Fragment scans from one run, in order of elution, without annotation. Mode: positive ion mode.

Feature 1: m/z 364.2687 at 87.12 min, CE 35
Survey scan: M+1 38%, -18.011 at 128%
  119.0935|23.8
  196.8525|26.3
  202.9926|17.1
  206.8945|21.5
  225.2173|19.6
  234.2182|37.6
  235.1833|20.1
  253.1908|17.4
  282.9517|21.2
  295.3514|17.1
  304.1941|22.5
  315.1657|27.7
  323.1649|26.5
  333.0632|16.2
  346.1557|100.0
  347.1644|60.6
  349.1562|17.6
  355.3561|57.9

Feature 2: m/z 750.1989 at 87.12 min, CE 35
  347.2564|19.4
  458.1301|12.0
  527.3534|69.2
  569.0480|100.0
  610.5146|63.4
  670.2911|46.3
  700.6592|31.6
  704.1194|50.0
  714.2946|31.2
  731.3332|63.4
  732.0108|16.2

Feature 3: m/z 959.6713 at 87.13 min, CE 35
  705.3811|75.9
  758.4241|100.0
  830.4017|33.1
  872.6904|18.7
  879.7215|58.1

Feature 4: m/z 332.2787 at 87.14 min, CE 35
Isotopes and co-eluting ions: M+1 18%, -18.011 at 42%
  123.1333|14.7
  134.9499|14.1
  169.0705|13.7
  172.9915|13.6
  185.0384|40.8
  223.1825|13.8
  227.2476|39.3
  236.2243|20.3
  238.2241|23.7
  239.2788|12.5
  254.9498|15.7
  261.0705|13.5
  279.3024|100.0
  290.9815|18.2
  296.9485|55.9
  314.0056|89.4
  314.9783|83.1
  329.1375|20.1

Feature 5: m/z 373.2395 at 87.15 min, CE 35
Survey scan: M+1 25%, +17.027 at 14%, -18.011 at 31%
  140.9056|3.1
  172.9031|12.9
  200.9755|5.0
  243.0645|3.3
  253.1295|2.0
  265.1557|3.8
  273.0512|2.9
  279.2876|11.7
  281.2161|21.8
  291.2010|2.6
  301.1153|5.2
  327.0917|3.9
  329.1312|2.1
  337.2211|7.7
  355.2144|100.0

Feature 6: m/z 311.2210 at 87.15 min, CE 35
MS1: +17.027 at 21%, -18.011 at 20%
  193.1125|3.1
  209.1575|3.0
  221.2325|2.6
  224.8228|2.8
  227.0378|2.7
  235.2888|4.3
  251.2383|3.7
  253.2787|4.3
  261.1089|3.8
  269.9263|7.1
  275.1984|16.4
  291.0092|2.0
  293.2340|100.0

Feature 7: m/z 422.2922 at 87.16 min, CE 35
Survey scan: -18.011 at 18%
  159.0311|16.8
  173.1126|19.1
  210.9678|12.6
  257.2593|11.9
  265.3113|57.5
  281.1990|11.5
  337.2390|54.5
  355.3859|56.2
  357.2293|41.0
  359.3774|15.2
  369.0560|30.1
  373.2110|45.8
  386.1712|12.4
  387.1008|42.5
  390.9758|28.1
  404.4262|100.0
  408.7796|14.7
  414.1363|27.7

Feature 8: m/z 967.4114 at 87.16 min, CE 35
  489.5062|17.4
  699.1628|4.1
  713.1082|9.7
  732.4171|11.3
  896.3133|5.8
  915.3895|100.0
  922.1824|6.1

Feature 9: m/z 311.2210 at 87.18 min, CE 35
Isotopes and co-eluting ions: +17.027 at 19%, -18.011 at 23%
  169.1616|4.5
  181.0002|4.0
  196.8287|2.6
  211.0589|5.2
  224.8203|3.0
  251.2677|4.1
  253.1204|10.2
  265.2520|4.5
  275.1680|12.2
  293.2809|100.0

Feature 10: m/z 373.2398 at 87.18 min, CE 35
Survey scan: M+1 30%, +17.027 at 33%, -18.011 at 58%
  146.9763|2.9
  165.9743|2.9
  196.8513|3.3
  203.0681|3.9
  226.7748|5.0
  239.2297|3.6
  265.1356|9.8
  279.2680|14.3
  298.2480|3.8
  302.9543|4.5
  327.1979|3.0
  329.1797|4.0
  335.1399|7.2
  336.2877|4.5
  337.2242|4.8
  339.6557|6.7
  345.0087|4.0
  355.2176|100.0

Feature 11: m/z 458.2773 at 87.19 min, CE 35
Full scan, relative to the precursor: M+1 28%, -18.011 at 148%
  252.9422|9.3
  265.0906|13.1
  283.2857|9.3
  283.9856|10.8
  334.1210|9.5
  353.0276|10.5
  363.1939|9.4
  409.0221|10.7
  412.1702|39.6
  413.1854|9.5
  415.8011|18.5
  421.1505|10.6
  422.7007|30.8
  427.2943|21.0
  429.1024|17.2
  439.3044|42.4
  440.3024|100.0
  441.1173|28.7

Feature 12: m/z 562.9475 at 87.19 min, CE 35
  216.0581|14.4
  251.1732|23.4
  256.9700|6.0
  299.2596|18.4
  330.8605|10.5
  334.6821|5.5
  375.3261|16.8
  383.4162|7.8
  489.1353|10.8
  522.1392|55.3
  523.0219|6.0
  544.3016|42.0
  545.2194|100.0

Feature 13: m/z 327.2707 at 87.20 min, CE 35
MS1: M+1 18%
  154.9330|2.2
  156.0421|2.8
  209.0266|2.1
  213.1389|3.5
  213.9790|5.2
  228.0846|5.8
  250.1412|7.7
  252.0906|2.2
  261.2526|2.2
  279.2023|22.8
  292.0002|5.3
  293.2082|10.0
  297.3006|52.4
  300.2693|3.2
  310.2392|100.0
  311.2382|24.2

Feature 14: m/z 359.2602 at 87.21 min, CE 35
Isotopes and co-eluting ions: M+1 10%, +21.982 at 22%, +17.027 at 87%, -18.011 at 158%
  247.1223|5.3
  265.2755|9.4
  323.3496|4.1
  341.2057|100.0

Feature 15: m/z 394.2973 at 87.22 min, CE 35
  176.7872|11.6
  187.2386|14.1
  215.0441|22.1
  241.0529|10.9
  257.1951|29.2
  266.8838|11.9
  310.9053|10.2
  313.0583|12.6
  329.2689|19.7
  331.1537|13.1
  336.3268|25.7
  341.4128|31.2
  344.9810|43.2
  353.2915|20.0
  358.6790|55.5
  376.4242|100.0
  377.2814|35.9
  384.7415|15.1

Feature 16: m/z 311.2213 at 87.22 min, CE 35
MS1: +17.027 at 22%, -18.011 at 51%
  169.1188|2.7
  211.0701|5.5
  225.2752|4.2
  253.1225|5.8
  267.3038|5.2
  275.3268|13.4
  293.2659|100.0

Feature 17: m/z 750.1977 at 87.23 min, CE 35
  285.7461|40.3
  340.9500|34.1
  348.9765|11.6
  352.9524|25.3
  397.3450|53.7
  422.0597|49.6
  453.6699|60.8
  546.0583|36.5
  573.5646|16.8
  581.4244|28.0
  596.8183|30.5
  664.3794|43.4
  704.6655|87.8
  732.4058|100.0

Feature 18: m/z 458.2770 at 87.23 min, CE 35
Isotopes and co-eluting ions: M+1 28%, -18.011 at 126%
  136.8772|9.0
  211.1216|6.9
  351.3322|9.0
  371.3419|24.0
  374.4039|8.3
  386.0771|9.3
  393.9958|8.4
  398.0858|6.6
  405.3105|15.2
  409.1493|14.6
  412.3759|21.8
  413.9945|13.6
  417.3093|19.6
  427.0119|40.0
  439.3492|34.4
  440.4075|100.0
  441.3107|11.9
  448.0295|12.8

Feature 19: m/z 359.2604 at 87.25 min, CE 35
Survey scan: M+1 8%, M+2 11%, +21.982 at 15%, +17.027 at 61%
  211.0650|2.2
  247.2910|5.6
  251.3076|25.6
  253.2148|2.3
  265.2146|15.9
  315.3598|2.3
  323.2714|6.2
  341.2548|100.0
  342.1218|3.2

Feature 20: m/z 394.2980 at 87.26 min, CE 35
  188.1183|22.7
  198.8888|7.4
  243.0680|6.9
  269.3126|6.0
  311.2717|6.8
  313.2437|5.7
  314.8147|5.3
  340.9789|100.0
  345.1086|20.3
  348.1661|31.1
  348.8671|11.5
  359.3592|12.4
  375.9497|34.3
  377.4161|23.8

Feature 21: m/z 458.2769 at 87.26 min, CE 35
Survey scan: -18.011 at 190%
  203.0522|26.6
  234.2773|24.8
  270.9923|31.7
  286.1429|19.9
  306.0643|19.2
  319.2364|13.7
  320.1110|13.1
  345.2581|21.0
  349.0419|13.1
  350.9612|15.0
  409.0483|19.5
  412.2298|53.7
  417.4002|20.1
  421.3539|26.3
  426.2179|14.9
  426.8967|18.7
  440.3120|97.0
  441.2220|100.0

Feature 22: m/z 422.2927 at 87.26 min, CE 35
  146.8128|24.4
  157.0463|22.3
  169.1758|69.5
  175.0591|15.2
  201.1557|45.1
  265.1710|84.6
  273.2659|42.6
  279.1702|7.6
  281.1936|15.5
  337.4128|37.5
  356.7003|18.3
  373.3085|29.7
  379.2963|6.2
  381.0463|31.9
  400.4103|21.4
  404.1969|68.8
  405.2846|100.0

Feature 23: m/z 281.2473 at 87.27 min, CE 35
  94.8981|6.1
  123.0550|5.7
  125.0973|8.2
  139.0739|6.8
  146.8450|15.0
  175.2182|8.7
  178.9955|9.8
  183.1918|11.1
  198.9858|7.8
  203.2229|6.9
  205.1462|23.1
  207.0633|6.8
  218.9176|5.9
  235.1184|7.3
  239.2341|24.4
  245.3068|100.0
  250.0185|8.4
  263.2289|96.8

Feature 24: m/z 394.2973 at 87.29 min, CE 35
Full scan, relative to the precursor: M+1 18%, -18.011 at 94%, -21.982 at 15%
  177.1594|7.9
  225.1259|32.3
  258.2798|13.4
  260.2819|9.4
  264.1481|16.5
  268.2161|19.7
  285.1279|24.4
  297.9032|11.5
  300.0504|12.2
  323.3698|18.8
  334.3199|19.6
  345.1338|10.2
  348.8901|7.5
  359.1084|31.7
  363.2036|14.5
  376.1302|100.0
  377.0979|63.4
  385.8932|25.8

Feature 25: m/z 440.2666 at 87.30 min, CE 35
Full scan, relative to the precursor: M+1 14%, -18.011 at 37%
  159.0026|4.9
  165.1119|6.9
  193.2322|8.2
  228.2133|6.0
  258.0310|5.9
  309.3806|5.4
  326.2292|5.3
  327.3661|4.9
  328.1295|4.8
  386.9344|9.7
  391.3182|13.1
  394.1137|11.3
  395.4320|4.9
  404.1946|11.1
  405.0169|5.2
  407.7231|6.7
  411.4614|4.9
  422.2326|100.0

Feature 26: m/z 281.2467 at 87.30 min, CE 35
  109.0364|3.1
  132.8696|3.9
  138.9208|3.1
  149.1675|4.8
  150.9628|2.6
  155.0549|3.0
  160.9432|6.8
  163.0194|2.8
  175.1080|5.7
  183.0577|7.4
  189.2333|7.9
  199.1226|4.1
  205.0917|5.3
  211.1371|3.1
  245.2536|57.8
  250.1941|4.7
  263.1799|100.0
  264.2370|4.9

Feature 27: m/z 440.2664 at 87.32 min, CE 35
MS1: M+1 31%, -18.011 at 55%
  145.1140|6.9
  147.0431|6.9
  181.1820|6.4
  194.7870|6.9
  221.2315|7.7
  273.1504|10.1
  277.2527|10.5
  298.7319|10.2
  353.4069|14.5
  357.2098|8.5
  366.4477|13.3
  367.8608|7.3
  386.9910|10.3
  391.3300|10.0
  405.1050|35.2
  421.1346|18.3
  422.2152|100.0
  423.2826|7.3

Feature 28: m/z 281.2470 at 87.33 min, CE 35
  110.9989|6.1
  119.0190|4.6
  134.9917|6.0
  141.0696|7.4
  147.0637|4.3
  149.0874|4.9
  153.0795|5.8
  169.2164|8.1
  181.1089|4.7
  182.8889|9.2
  199.2110|8.4
  205.2115|9.4
  221.2558|7.8
  237.2082|5.6
  239.2084|16.2
  245.2372|95.4
  250.1735|6.3
  263.2230|100.0

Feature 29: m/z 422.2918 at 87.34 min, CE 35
  147.0655|12.5
  209.1030|17.1
  265.1341|11.2
  297.2394|18.2
  334.1190|16.5
  337.3856|14.0
  339.1662|14.3
  343.1097|11.4
  357.2318|13.2
  369.2153|13.5
  372.8062|11.7
  380.9782|17.9
  387.0903|35.3
  391.0003|60.4
  403.9359|100.0
  404.6585|29.7
  405.2689|30.1
  407.2661|19.5

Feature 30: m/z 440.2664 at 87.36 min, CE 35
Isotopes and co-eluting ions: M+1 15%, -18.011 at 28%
  158.9171|10.0
  161.1181|9.5
  164.8393|9.3
  218.1589|8.4
  226.1654|10.3
  245.1562|7.9
  261.2608|12.1
  311.2313|10.7
  325.2151|9.2
  351.2512|14.6
  353.6743|22.3
  382.1461|13.7
  386.8210|50.5
  398.4392|15.7
  404.8136|16.8
  418.3776|15.1
  422.2097|100.0
  423.1645|19.0

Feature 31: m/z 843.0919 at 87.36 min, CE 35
  256.7111|12.5
  315.7201|64.3
  488.4084|6.2
  508.0353|20.2
  513.8104|16.6
  537.5260|23.4
  611.3796|8.4
  614.1708|43.5
  631.7825|7.2
  763.7269|14.1
  788.5383|20.8
  796.7969|100.0
  825.5118|21.0
  826.7109|9.0

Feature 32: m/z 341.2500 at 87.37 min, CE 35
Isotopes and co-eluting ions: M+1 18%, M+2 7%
  121.0291|2.8
  149.0047|3.0
  196.2166|2.0
  204.9183|2.8
  260.0731|6.3
  293.2936|9.7
  299.7675|4.0
  300.8004|7.3
  306.2142|6.6
  307.1949|2.1
  323.3141|18.5
  324.3499|100.0

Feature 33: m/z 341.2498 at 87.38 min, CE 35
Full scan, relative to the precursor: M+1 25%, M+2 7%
  247.1923|2.4
  249.2790|2.7
  250.0792|3.1
  307.1266|4.4
  325.2980|100.0

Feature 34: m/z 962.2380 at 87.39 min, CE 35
  654.9800|52.2
  664.1251|9.2
  700.0130|10.1
  831.4629|53.1
  909.7846|21.9
  922.4085|100.0
  926.0201|24.1

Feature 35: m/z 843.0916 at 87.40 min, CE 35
  365.0110|91.5
  367.2270|44.7
  393.2650|88.0
  431.3444|18.1
  486.2708|29.9
  517.6148|35.7
  617.2403|100.0
  664.2077|39.6
  780.4303|39.7
  782.8360|18.3
  783.5921|43.3
  796.5997|33.1
  806.3054|50.2
  824.8574|70.5
  825.5269|33.1

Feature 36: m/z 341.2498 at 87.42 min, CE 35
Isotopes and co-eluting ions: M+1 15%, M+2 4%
  121.0310|2.1
  135.0962|4.1
  156.9619|2.5
  172.8769|2.4
  247.2837|6.4
  259.2421|2.4
  299.2262|5.3
  305.3120|3.1
  323.2600|100.0

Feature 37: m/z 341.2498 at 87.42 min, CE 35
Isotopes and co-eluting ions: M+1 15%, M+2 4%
  123.0057|2.1
  293.9863|2.4
  301.2979|3.6
  307.3560|6.4
  325.3183|100.0

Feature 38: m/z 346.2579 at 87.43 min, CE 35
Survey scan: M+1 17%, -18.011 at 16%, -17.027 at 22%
  133.0381|9.7
  138.9034|10.8
  168.9824|15.4
  196.0181|24.0
  203.0995|18.6
  223.2647|10.5
  227.2745|11.6
  253.1357|13.7
  262.9100|9.3
  275.2368|9.7
  279.1975|55.6
  293.3050|16.0
  308.3230|11.5
  310.1983|9.7
  311.0506|10.2
  326.2489|17.9
  328.0955|100.0
  329.0383|50.3

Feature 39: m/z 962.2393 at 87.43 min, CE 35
  577.9395|9.9
  714.3143|100.0
  898.9173|27.4
  932.4665|71.4
  943.3843|56.7
  944.9786|37.5

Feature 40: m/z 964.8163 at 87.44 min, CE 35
  657.9941|23.4
  696.4650|49.4
  817.8036|100.0
  840.3677|59.5
  922.9507|44.1

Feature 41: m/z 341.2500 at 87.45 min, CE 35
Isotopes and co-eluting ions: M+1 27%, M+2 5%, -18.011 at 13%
  121.0434|2.4
  187.0798|2.2
  247.2568|6.7
  259.1910|2.7
  299.2814|3.4
  305.1907|3.3
  323.3408|100.0

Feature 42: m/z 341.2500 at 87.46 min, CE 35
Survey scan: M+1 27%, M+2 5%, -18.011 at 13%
  247.2112|2.4
  249.1086|4.2
  297.3452|2.3
  301.1031|3.1
  307.2541|5.1
  325.2130|100.0

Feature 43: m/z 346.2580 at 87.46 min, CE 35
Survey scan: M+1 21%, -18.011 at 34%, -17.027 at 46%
  145.0265|10.2
  154.8204|8.6
  159.0936|6.8
  169.0642|8.3
  190.8471|7.5
  227.2234|8.6
  255.1907|11.3
  261.3109|9.6
  275.0323|12.0
  279.3250|44.0
  293.2758|10.2
  297.1200|22.3
  305.7054|8.5
  310.2417|23.5
  311.1363|9.4
  315.1194|39.2
  328.1335|100.0
  328.9431|65.5

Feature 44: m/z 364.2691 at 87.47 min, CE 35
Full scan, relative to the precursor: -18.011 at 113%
  126.8957|22.2
  135.1525|20.6
  141.0781|15.3
  170.0732|22.1
  181.1482|15.2
  217.2425|14.8
  220.9842|23.1
  233.0294|14.6
  291.9218|16.4
  301.1622|39.6
  307.2602|30.4
  315.2401|15.0
  323.1575|32.0
  328.9751|17.8
  345.6561|33.3
  346.2638|73.0
  347.0714|100.0
  355.4119|76.2

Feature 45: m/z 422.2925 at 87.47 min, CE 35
  163.2075|15.1
  165.1742|11.6
  175.1016|9.2
  211.0275|9.5
  233.1190|21.1
  273.0025|18.7
  277.0704|13.9
  281.2102|24.5
  337.4158|38.7
  345.3707|12.3
  355.2647|47.1
  357.0265|17.7
  369.0158|11.9
  372.6844|12.3
  387.0136|59.7
  394.9348|11.0
  404.1372|100.0
  405.7918|20.7

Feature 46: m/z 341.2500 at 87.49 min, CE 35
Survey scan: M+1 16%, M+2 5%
  121.0394|2.2
  135.0669|3.9
  149.0912|2.8
  187.0119|2.2
  259.0755|2.5
  299.2025|3.4
  305.3456|3.9
  323.2855|100.0

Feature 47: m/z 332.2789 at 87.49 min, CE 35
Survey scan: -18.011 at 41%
  162.9229|9.6
  185.2269|8.1
  189.0161|5.2
  197.2190|5.6
  209.0648|17.3
  219.2055|5.3
  223.2260|5.4
  224.8712|10.1
  227.1687|5.4
  255.2943|5.9
  279.3229|34.4
  283.1684|7.1
  296.3287|6.1
  300.8901|11.0
  313.3564|16.4
  314.0207|35.6
  314.9712|100.0
  323.0260|6.8

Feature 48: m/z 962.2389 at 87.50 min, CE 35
  299.8770|41.1
  756.5821|55.3
  762.1296|26.4
  913.9229|75.1
  916.2722|100.0
  943.3661|53.0
  944.2615|11.5

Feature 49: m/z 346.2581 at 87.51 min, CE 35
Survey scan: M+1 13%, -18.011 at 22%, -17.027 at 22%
  120.0199|6.2
  140.9602|6.3
  161.1332|6.6
  177.1084|25.6
  182.9820|6.3
  205.1907|7.9
  209.0800|5.7
  211.2549|9.4
  221.1530|9.5
  223.1984|5.1
  249.0459|5.5
  253.1817|9.0
  279.3476|30.1
  293.1376|30.7
  310.0183|20.0
  310.9273|30.8
  328.1661|100.0
  329.0004|27.0

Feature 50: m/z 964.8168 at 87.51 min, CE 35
  867.0269|100.0

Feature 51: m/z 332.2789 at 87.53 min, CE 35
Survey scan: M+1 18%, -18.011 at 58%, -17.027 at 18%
  97.9107|11.6
  152.0719|9.3
  165.1240|12.4
  169.0173|11.9
  171.0574|13.6
  195.2137|10.5
  214.9114|18.2
  219.9132|10.0
  226.2455|16.8
  243.0722|7.5
  260.2783|7.2
  261.2030|14.8
  265.2643|16.1
  279.1742|100.0
  291.0178|52.0
  296.7581|16.6
  314.3624|84.3
  315.3353|53.6

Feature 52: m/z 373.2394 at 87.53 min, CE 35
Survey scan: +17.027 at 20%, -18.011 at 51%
  133.0514|4.8
  185.0453|5.9
  215.0641|4.6
  231.0253|4.7
  243.1918|5.5
  251.7260|5.6
  265.2519|9.3
  273.0453|5.5
  279.2556|40.5
  281.3535|24.5
  313.2467|14.6
  314.8271|5.2
  326.1381|5.2
  327.2597|5.1
  332.0544|18.1
  355.3234|100.0
  356.2475|6.6
  364.2719|5.0

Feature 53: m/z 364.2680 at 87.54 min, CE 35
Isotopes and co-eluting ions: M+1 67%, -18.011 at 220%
  152.9556|14.6
  183.0357|9.4
  193.0832|10.1
  195.2231|9.9
  209.2414|10.5
  211.2351|12.1
  217.1269|15.6
  218.9179|15.8
  275.9602|19.0
  297.1235|22.0
  314.9590|22.1
  318.2701|50.8
  319.2429|15.3
  322.0252|9.9
  322.7385|13.6
  346.0343|100.0
  346.9282|45.4
  355.2852|9.9

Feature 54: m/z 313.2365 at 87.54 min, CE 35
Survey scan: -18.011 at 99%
  139.1794|2.4
  147.0516|3.8
  153.0604|2.6
  162.9395|2.1
  195.0433|2.3
  197.0135|7.2
  201.0701|4.1
  217.2783|2.1
  235.0922|2.3
  242.8187|4.3
  251.0540|6.2
  255.2362|2.1
  267.2986|4.9
  277.3312|2.9
  284.9610|6.5
  295.2294|100.0
  304.2726|4.0

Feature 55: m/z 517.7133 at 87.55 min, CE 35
  278.9799|52.4
  313.1363|32.4
  368.2928|49.6
  417.5107|26.2
  427.2991|37.4
  430.2036|34.6
  447.4405|37.1
  456.0121|81.1
  475.1201|70.6
  476.1013|100.0
  476.9594|33.0
  480.3185|32.5
  481.2887|90.1
  490.5465|80.4
  494.0543|58.6
  499.3617|95.2
  500.0494|35.9
  500.7471|63.8

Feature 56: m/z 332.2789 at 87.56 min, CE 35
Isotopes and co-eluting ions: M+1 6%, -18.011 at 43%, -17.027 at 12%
  118.9809|16.3
  155.1598|14.6
  169.0872|24.4
  174.9425|13.9
  193.1496|26.5
  214.1150|24.3
  215.8375|14.3
  233.2338|31.4
  234.2107|17.6
  261.2506|53.9
  268.8460|15.6
  283.2147|16.2
  291.0963|49.0
  291.9536|31.1
  297.2549|48.5
  301.1577|23.8
  314.3556|91.5
  314.9977|100.0

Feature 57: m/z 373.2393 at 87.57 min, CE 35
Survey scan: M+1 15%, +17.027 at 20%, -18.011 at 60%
  116.9198|4.1
  146.9411|3.3
  173.0194|2.7
  194.8971|2.1
  211.0723|2.2
  235.1433|3.2
  259.2264|6.2
  265.1839|10.4
  273.3326|2.6
  305.0337|2.6
  314.1029|3.3
  316.7971|2.6
  327.3604|2.4
  328.7943|6.2
  337.1459|8.1
  345.0746|2.7
  355.2710|100.0

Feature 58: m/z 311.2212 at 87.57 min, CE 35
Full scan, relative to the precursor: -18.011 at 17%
  169.0199|3.4
  182.9877|2.9
  235.2233|3.2
  239.1594|2.8
  241.1369|2.3
  247.2801|2.9
  251.0974|3.9
  253.1788|8.6
  269.0578|3.5
  275.1737|15.2
  293.2334|100.0

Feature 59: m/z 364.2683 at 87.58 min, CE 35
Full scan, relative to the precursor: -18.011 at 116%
  127.0377|11.9
  141.0616|16.8
  175.1749|20.7
  176.9863|21.9
  182.0550|64.9
  205.9210|10.2
  261.1003|55.2
  308.0443|10.0
  312.7334|33.4
  328.9426|23.2
  333.2455|18.8
  346.1722|100.0
  346.9282|18.3

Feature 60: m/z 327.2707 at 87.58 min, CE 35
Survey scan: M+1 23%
  211.1199|2.4
  213.1103|4.5
  214.1362|4.2
  227.1537|2.9
  228.1926|6.0
  250.2115|4.9
  252.0497|2.3
  261.2746|2.5
  279.2164|35.7
  282.2703|4.8
  285.8041|3.1
  286.8605|2.7
  292.3383|3.7
  293.0216|4.4
  297.1909|57.5
  309.3463|3.9
  310.1739|100.0
  311.0364|8.9

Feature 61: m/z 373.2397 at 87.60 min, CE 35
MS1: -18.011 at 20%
  165.1287|4.4
  235.1873|3.0
  241.1103|3.6
  260.9152|4.9
  265.2704|4.3
  272.8875|7.9
  279.0993|23.8
  281.2299|17.2
  319.1055|3.8
  327.3691|6.7
  331.0620|3.9
  337.1536|4.6
  339.3317|6.3
  341.2469|3.9
  354.2048|3.0
  355.2718|100.0
  356.1862|4.2
  358.2310|3.7

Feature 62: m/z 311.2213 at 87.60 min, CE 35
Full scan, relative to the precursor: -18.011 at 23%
  143.0601|2.4
  163.1823|2.3
  210.8466|3.3
  212.8121|2.2
  253.1855|5.9
  269.2650|2.8
  270.0416|2.8
  275.2441|18.2
  293.1758|100.0

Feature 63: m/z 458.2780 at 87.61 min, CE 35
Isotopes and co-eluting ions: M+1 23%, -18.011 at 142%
  173.9393|16.9
  188.0380|8.6
  191.1911|16.0
  198.0507|8.6
  345.6636|7.6
  354.4200|11.8
  366.8707|28.0
  372.9280|8.6
  380.8759|14.1
  395.1096|11.0
  408.8356|55.8
  412.2489|41.4
  413.2074|8.8
  423.3390|37.7
  439.6996|87.7
  440.3835|100.0
  441.0728|20.9
  450.1148|35.7

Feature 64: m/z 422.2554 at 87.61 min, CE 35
  173.0583|24.7
  247.1947|26.1
  271.0481|50.5
  330.3118|100.0
  387.0074|72.2
  405.3495|28.9

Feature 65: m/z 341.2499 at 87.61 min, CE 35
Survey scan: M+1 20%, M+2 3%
  121.0342|3.9
  135.0125|2.4
  157.0370|3.2
  248.2578|9.1
  285.8366|2.6
  293.2808|11.0
  300.2160|3.5
  305.1179|2.2
  311.1469|6.3
  322.3480|2.0
  323.3117|27.8
  324.2634|100.0
  333.1031|2.0

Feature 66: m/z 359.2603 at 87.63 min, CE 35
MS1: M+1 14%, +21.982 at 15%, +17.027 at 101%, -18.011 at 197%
  247.3084|4.3
  251.2762|24.4
  265.2989|9.9
  315.1945|2.2
  323.0283|3.7
  341.2695|100.0

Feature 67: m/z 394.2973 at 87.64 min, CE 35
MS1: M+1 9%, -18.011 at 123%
  140.8991|50.5
  155.0847|16.6
  185.0242|18.4
  207.1991|4.9
  241.0208|9.1
  243.2321|13.7
  259.2297|18.4
  281.8369|14.0
  308.0993|6.3
  327.3098|21.4
  341.2544|73.4
  345.1091|44.3
  352.8962|33.4
  358.4272|16.9
  359.1523|18.0
  363.2158|19.6
  375.9984|100.0
  376.9192|26.3

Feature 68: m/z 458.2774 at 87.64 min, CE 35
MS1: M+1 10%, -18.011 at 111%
  187.2252|5.9
  204.8807|16.8
  263.2768|5.5
  264.3167|5.0
  281.9806|5.2
  287.2951|5.3
  308.8271|7.5
  355.8435|21.7
  383.1849|6.2
  391.0520|8.2
  408.3187|14.0
  409.2265|25.8
  412.0587|5.5
  422.3744|10.5
  427.1082|20.1
  434.9261|5.9
  440.2710|100.0
  441.1994|28.2

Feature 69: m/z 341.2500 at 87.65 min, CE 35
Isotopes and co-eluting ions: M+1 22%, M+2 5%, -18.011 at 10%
  120.8876|3.6
  148.9083|8.3
  151.1418|3.4
  158.8756|3.1
  159.9884|2.8
  167.0741|4.6
  241.8665|3.3
  248.2595|5.2
  253.3030|5.5
  257.9771|2.5
  259.2365|2.6
  260.2218|11.7
  268.1267|2.7
  292.9777|7.4
  297.3340|3.4
  307.1381|9.2
  324.2975|100.0
  325.4041|3.0

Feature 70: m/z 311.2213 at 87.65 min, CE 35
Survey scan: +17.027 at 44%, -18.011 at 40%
  178.9151|2.6
  211.1393|6.3
  241.2699|3.0
  251.1672|3.3
  253.1403|4.5
  275.1956|11.7
  290.8498|2.6
  293.1771|100.0

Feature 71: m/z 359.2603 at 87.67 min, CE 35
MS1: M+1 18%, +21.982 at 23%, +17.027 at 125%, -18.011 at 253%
  247.0667|3.1
  251.1852|13.8
  265.2182|7.6
  315.3344|2.5
  317.3820|2.5
  323.3657|3.8
  327.9816|2.3
  340.7799|9.7
  341.3895|100.0

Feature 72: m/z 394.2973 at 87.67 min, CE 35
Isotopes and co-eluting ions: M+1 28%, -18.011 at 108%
  155.1074|35.1
  171.0076|17.4
  185.2207|61.4
  213.2434|20.6
  229.1862|20.0
  263.1335|18.2
  295.2509|55.7
  328.2305|49.1
  333.0726|23.3
  336.1388|24.0
  345.1278|51.5
  357.0318|20.6
  358.3939|82.2
  359.0143|73.3
  362.9154|37.2
  376.3039|100.0
  377.0565|81.1
  388.7025|29.3

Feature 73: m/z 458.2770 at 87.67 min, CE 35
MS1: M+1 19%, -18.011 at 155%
  150.1221|15.0
  282.2426|17.9
  294.8752|4.6
  297.0851|10.5
  305.2889|6.7
  341.4022|8.4
  356.0309|8.2
  367.1058|3.7
  395.1960|5.8
  401.1493|7.3
  411.7636|7.8
  421.7298|25.3
  422.8789|5.2
  426.2304|3.7
  427.1186|18.2
  430.1932|7.1
  440.0025|100.0
  441.3235|34.4

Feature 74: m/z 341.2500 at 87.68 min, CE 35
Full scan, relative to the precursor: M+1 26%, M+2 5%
  197.1788|2.1
  248.1795|7.7
  293.2587|4.1
  300.2436|3.2
  307.1472|3.6
  311.0986|7.4
  322.8649|2.9
  324.2901|100.0
  325.3560|2.4

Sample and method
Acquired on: LTQ-FT (Thermo Fisher Scientific)
Run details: a blank or control run
Data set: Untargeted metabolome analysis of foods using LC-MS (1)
